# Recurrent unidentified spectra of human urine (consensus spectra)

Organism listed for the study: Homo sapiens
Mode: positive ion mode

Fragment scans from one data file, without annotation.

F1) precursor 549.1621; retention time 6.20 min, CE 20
123.079 5
178.227 8
181.072 13
205.015 3
235.156 3
239.963 15
257.973 8
299.099 6
325.015 14
343.162 3
369.004 7
458.041 3
462.128 3
549.162 100

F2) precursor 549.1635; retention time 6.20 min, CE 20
96.117 4
123.079 4
154.857 4
181.072 7
239.159 4
239.963 10
257.974 11
325.017 11
326.014 6
343.163 6
350.796 4
369.005 6
512.034 4
549.163 100

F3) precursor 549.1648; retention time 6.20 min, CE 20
123.079 6
178.227 6
205.016 10
227.947 7
311.256 7
366.444 7
401.452 7
418.199 6
435.058 5
461.095 4
476.159 7
500.116 7
506.106 6
549.164 100

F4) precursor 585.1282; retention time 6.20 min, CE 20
116.986 11
134.996 14
178.226 9
219.033 16
237.044 30
239.023 29
257.033 23
281.033 100
299.043 33
343.048 6
350.071 7
363.037 7
403.069 56
421.082 16

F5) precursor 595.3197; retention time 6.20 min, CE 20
119.980 2
134.870 2
188.070 3
205.097 5
247.954 2
257.980 6
286.151 12
305.224 2
310.176 4
312.688 2
413.984 2
419.156 12
420.837 2
595.320 100

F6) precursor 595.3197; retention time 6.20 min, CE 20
72.081 2
114.066 3
178.229 5
205.097 3
257.981 3
269.012 2
286.151 14
310.176 4
368.158 2
419.157 14
506.098 2
510.346 2
588.043 2
595.320 100

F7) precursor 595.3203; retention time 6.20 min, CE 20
84.119 2
143.962 3
222.029 3
223.175 2
286.152 15
310.177 7
323.183 2
335.068 3
346.031 2
395.848 2
419.156 10
441.979 3
522.286 3
595.320 100

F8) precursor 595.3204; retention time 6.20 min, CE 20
132.044 6
178.227 8
217.105 15
257.981 48
286.151 20
339.112 5
347.065 18
365.077 5
391.028 6
401.057 5
419.032 9
419.069 7
497.135 6
595.320 100

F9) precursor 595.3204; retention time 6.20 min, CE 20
113.100 2
114.066 2
189.808 2
220.049 2
257.981 13
286.151 18
290.238 2
307.989 2
310.176 5
320.720 2
419.156 14
466.446 2
498.265 2
595.320 100

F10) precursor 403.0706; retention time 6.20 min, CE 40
56.965 19
72.081 17
98.976 64
116.986 92
134.997 74
153.007 6
177.023 23
195.033 100
197.012 6
206.986 6
213.044 87
227.126 4
231.054 5
239.023 4

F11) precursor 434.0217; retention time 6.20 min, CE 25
70.065 5
110.071 5
137.060 5
190.018 5
206.012 12
208.028 8
224.023 20
251.964 4
258.112 4
269.975 40
287.985 100
305.996 19
312.055 14
330.065 7

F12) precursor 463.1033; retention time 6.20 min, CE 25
98.976 33
116.986 58
134.997 40
178.229 16
195.033 28
213.044 15
219.033 33
221.023 29
237.044 83
239.023 52
239.034 100
257.033 15
257.047 30
281.032 62

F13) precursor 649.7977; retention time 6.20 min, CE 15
78.007 6
117.841 6
178.226 24
205.098 9
257.982 7
288.809 6
299.053 6
345.140 12
382.031 6
437.074 7
445.000 7
554.942 6
640.636 6
649.797 100

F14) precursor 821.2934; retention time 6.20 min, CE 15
95.946 6
178.215 7
181.061 10
257.981 7
351.277 5
354.239 5
377.780 6
456.287 3
499.148 6
656.073 7
677.863 5
751.198 6
821.293 100

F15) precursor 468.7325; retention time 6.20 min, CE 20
70.065 19
178.227 6
181.072 8
189.087 10
197.104 17
214.130 40
286.140 46
326.164 14
374.691 100
375.193 21
384.199 6
431.215 14
431.716 6
468.730 24

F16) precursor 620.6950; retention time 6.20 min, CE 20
115.087 4
188.103 12
316.161 10
375.130 13
387.197 4
440.110 14
510.116 100
511.119 15
583.694 5
602.685 5
603.186 5
611.691 11
612.189 7
620.695 57

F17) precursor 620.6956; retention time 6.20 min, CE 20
132.045 7
188.103 9
259.141 8
316.162 12
338.739 8
375.132 12
440.110 10
491.864 7
510.116 100
511.119 23
583.695 13
602.687 7
611.690 13
620.695 74

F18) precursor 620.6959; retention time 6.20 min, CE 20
188.103 12
316.162 14
375.131 9
440.111 14
467.097 4
510.116 100
511.120 14
527.147 3
583.694 8
602.685 7
603.186 4
611.690 16
612.189 3
620.696 55

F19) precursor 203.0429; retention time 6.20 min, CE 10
146.021 2
160.965 1
161.967 1
175.087 1
178.975 1
179.979 1
179.996 6
180.044 1
203.043 100

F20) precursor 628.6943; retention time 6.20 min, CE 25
188.103 11
316.162 8
358.103 9
373.115 14
375.131 9
379.059 8
391.126 15
415.035 8
440.111 86
441.115 13
467.098 11
510.117 100
511.119 17
628.694 60

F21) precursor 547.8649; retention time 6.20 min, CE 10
52.910 2
97.939 2
178.230 2
189.033 3
245.001 2
299.350 2
355.068 2
371.456 2
410.026 2
433.812 2
541.858 3
542.190 6
542.529 5
547.864 100

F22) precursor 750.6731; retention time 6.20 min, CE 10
119.946 3
195.224 3
205.097 14
206.101 5
244.151 3
265.317 3
276.947 3
289.174 2
290.213 3
308.115 1
336.129 2
490.465 2
632.460 3
750.673 100

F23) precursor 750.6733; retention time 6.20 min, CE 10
74.080 5
117.867 5
134.060 5
142.071 5
178.228 14
257.980 8
292.890 5
295.205 5
517.007 6
537.536 5
571.435 5
654.710 5
697.849 5
750.672 100

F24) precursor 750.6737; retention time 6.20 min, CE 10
125.168 1
130.921 2
179.836 2
204.169 2
270.889 1
272.809 2
308.214 2
324.132 2
324.967 2
462.388 2
750.673 100

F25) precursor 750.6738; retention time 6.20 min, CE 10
75.988 4
93.947 4
158.172 4
182.025 5
200.057 4
254.312 4
290.871 5
338.377 4
417.152 3
485.882 5
511.071 4
645.384 4
649.453 4
750.674 100

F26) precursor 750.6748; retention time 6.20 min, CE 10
146.843 2
159.887 3
249.072 3
287.094 3
287.697 3
338.088 3
358.309 3
464.819 3
505.035 2
510.944 2
523.440 3
614.080 3
686.581 2
750.673 100

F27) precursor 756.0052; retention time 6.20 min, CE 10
128.089 11
178.227 24
205.097 14
215.011 10
379.127 10
385.028 11
404.450 11
455.176 10
459.794 11
460.180 10
549.136 11
553.662 11
712.153 11
756.007 100

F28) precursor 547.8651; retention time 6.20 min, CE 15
78.891 6
83.922 6
88.039 10
91.880 6
123.151 6
178.227 14
319.674 6
393.398 6
416.017 6
522.927 6
541.862 12
542.191 18
542.527 13
547.864 100

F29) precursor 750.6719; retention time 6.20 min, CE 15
70.035 6
77.073 6
99.916 6
103.101 4
125.859 6
212.758 6
236.857 6
257.980 10
286.142 6
340.212 7
616.026 5
731.132 6
750.671 100

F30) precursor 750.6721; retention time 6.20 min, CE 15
173.189 3
181.061 3
205.097 11
206.100 3
211.941 3
286.140 5
290.787 3
331.099 3
341.189 3
366.761 3
552.089 3
674.685 3
728.802 3
750.672 100

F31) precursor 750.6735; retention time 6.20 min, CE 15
83.993 4
94.959 3
169.197 2
252.804 3
257.981 4
302.298 4
433.184 3
447.270 3
562.224 4
612.968 3
750.673 100

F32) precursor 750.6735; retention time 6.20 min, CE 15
80.075 4
143.983 4
205.097 22
206.100 9
212.098 4
227.078 4
286.140 8
331.101 5
379.853 4
412.148 4
444.699 4
480.827 4
635.369 5
750.673 100

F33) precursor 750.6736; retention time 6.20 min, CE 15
88.922 6
115.929 6
246.984 7
257.981 9
261.958 6
274.736 6
286.140 6
324.003 5
405.002 7
533.788 7
549.375 7
653.326 6
724.500 7
750.673 100

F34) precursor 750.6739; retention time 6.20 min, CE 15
63.090 4
68.050 5
76.063 4
110.135 5
127.016 5
254.849 5
257.981 5
279.044 5
286.139 5
385.069 5
428.794 5
450.379 5
640.316 5
750.673 100

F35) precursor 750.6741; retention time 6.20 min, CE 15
115.838 4
156.950 7
195.101 7
202.871 5
205.098 23
206.044 8
286.141 9
358.714 6
407.480 5
411.273 6
683.242 8
747.564 9
750.673 100

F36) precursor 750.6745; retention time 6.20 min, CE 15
188.071 7
189.087 6
205.098 22
227.079 6
254.130 5
361.251 5
425.216 5
489.317 6
524.193 6
533.973 5
565.500 5
618.821 5
726.669 5
750.673 100

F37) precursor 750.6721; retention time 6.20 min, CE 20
187.071 18
189.087 16
226.083 12
283.105 14
286.140 51
315.152 7
316.835 7
395.120 11
412.148 13
424.954 7
507.229 8
613.627 12
613.962 7
750.672 100

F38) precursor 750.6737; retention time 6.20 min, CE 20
114.044 7
187.072 13
189.087 14
192.907 7
252.222 6
257.981 8
283.104 9
286.140 49
329.881 7
384.150 7
395.120 11
412.147 10
528.743 7
750.672 100

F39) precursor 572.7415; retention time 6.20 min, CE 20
119.090 6
126.104 6
142.005 7
149.821 7
178.213 6
187.071 6
313.776 7
342.329 6
360.069 6
469.957 7
470.460 6
501.673 6
520.340 5
572.742 100

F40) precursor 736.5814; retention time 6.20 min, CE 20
98.921 6
123.911 11
171.211 9
257.981 23
368.689 7
389.909 9
442.888 9
493.527 10
523.792 9
524.201 17
641.708 10
687.240 9
709.086 11
736.581 100

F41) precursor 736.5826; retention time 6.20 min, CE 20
84.076 10
105.115 7
220.018 9
257.981 17
353.713 7
356.086 7
428.489 9
525.696 9
557.397 9
628.376 9
702.325 8
714.534 9
732.331 14
736.582 100

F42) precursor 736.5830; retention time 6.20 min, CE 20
113.953 6
133.179 6
257.981 13
285.036 6
355.114 6
367.101 6
380.140 6
398.472 6
413.227 6
437.094 6
471.328 6
592.483 6
727.288 6
736.582 100

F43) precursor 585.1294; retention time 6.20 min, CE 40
70.065 7
98.976 62
116.986 100
134.997 76
148.077 6
177.023 17
195.033 81
213.044 53
219.033 12
237.044 24
239.023 21
257.034 8
301.038 7
319.049 6

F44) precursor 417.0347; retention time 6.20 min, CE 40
127.039 10
135.056 9
153.980 8
162.980 15
164.996 8
206.986 13
208.986 100
215.012 17
226.997 7
254.992 35
270.018 27
272.033 15
288.028 5
316.024 14

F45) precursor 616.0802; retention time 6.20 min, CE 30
172.943 8
224.023 7
237.044 8
239.023 9
257.034 6
269.975 31
274.990 12
281.033 13
287.985 100
293.001 6
305.996 18
312.055 14
330.065 8
354.065 10

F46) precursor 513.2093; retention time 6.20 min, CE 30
85.029 5
97.029 3
132.066 4
145.097 3
146.060 5
178.225 4
188.071 100
205.098 32

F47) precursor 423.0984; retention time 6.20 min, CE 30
193.029 16
196.991 6
205.017 4
217.066 5
219.008 15
237.019 100
243.045 5
246.080 5
247.084 9
255.029 43
258.991 5
261.055 27
292.025 7
378.077 21

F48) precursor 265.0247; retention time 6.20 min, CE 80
56.965 100
84.960 10
91.054 5
97.991 7

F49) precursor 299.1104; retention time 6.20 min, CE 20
194.118 2
219.995 1
239.070 1
239.140 1
240.087 2
253.195 1
256.909 1
281.092 1
281.152 1
299.111 100

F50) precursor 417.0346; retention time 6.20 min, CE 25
164.996 4
181.061 6
208.986 31
236.981 5
252.991 9
254.992 40
270.018 7
272.033 29
273.031 4
316.023 100
327.039 12
329.055 7
373.045 25
417.034 21

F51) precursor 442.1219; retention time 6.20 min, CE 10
321.102 1
442.122 100

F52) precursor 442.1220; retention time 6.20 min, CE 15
289.130 1
321.102 4
355.090 1
442.122 100

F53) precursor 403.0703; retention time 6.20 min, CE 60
56.965 40
72.081 18
98.976 42
116.986 60
134.997 42
177.022 24
179.002 3
195.033 100
197.012 11
206.985 3
213.044 59
215.023 3

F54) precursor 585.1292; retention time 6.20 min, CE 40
56.965 5
70.065 4
98.976 66
116.986 100
134.997 80
177.023 22
195.033 90
197.013 3
213.044 55
219.033 12
237.044 20
239.023 17
257.034 10
301.038 4

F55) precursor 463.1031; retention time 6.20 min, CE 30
98.976 41
116.986 69
116.997 20
134.997 55
135.008 14
195.033 48
213.044 29
219.033 24
221.024 38
237.044 49
239.023 28
239.034 100
257.032 15
257.046 29

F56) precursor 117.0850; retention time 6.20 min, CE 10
56.965 1
89.090 1
117.085 100

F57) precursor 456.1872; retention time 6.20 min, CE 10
221.081 2
280.155 1
397.113 3
456.187 100

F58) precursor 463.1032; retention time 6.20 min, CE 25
98.976 31
116.986 55
134.997 40
195.033 28
213.044 19
219.033 35
221.024 33
237.044 67
239.023 46
239.034 100
257.032 24
257.046 27
281.031 48
281.047 16

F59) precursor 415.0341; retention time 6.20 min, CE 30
119.061 10
151.979 7
193.006 27
206.985 23
209.001 100
231.022 31
233.070 5
239.090 5
270.033 31
288.043 23
298.051 7
300.043 20
325.038 10
327.054 94

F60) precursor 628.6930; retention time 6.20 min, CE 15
188.103 4
259.140 2
316.162 5
368.033 2
415.034 15
416.037 3
440.110 2
447.990 1
510.116 24
511.118 3
591.693 2
619.687 5
620.188 3
628.693 100
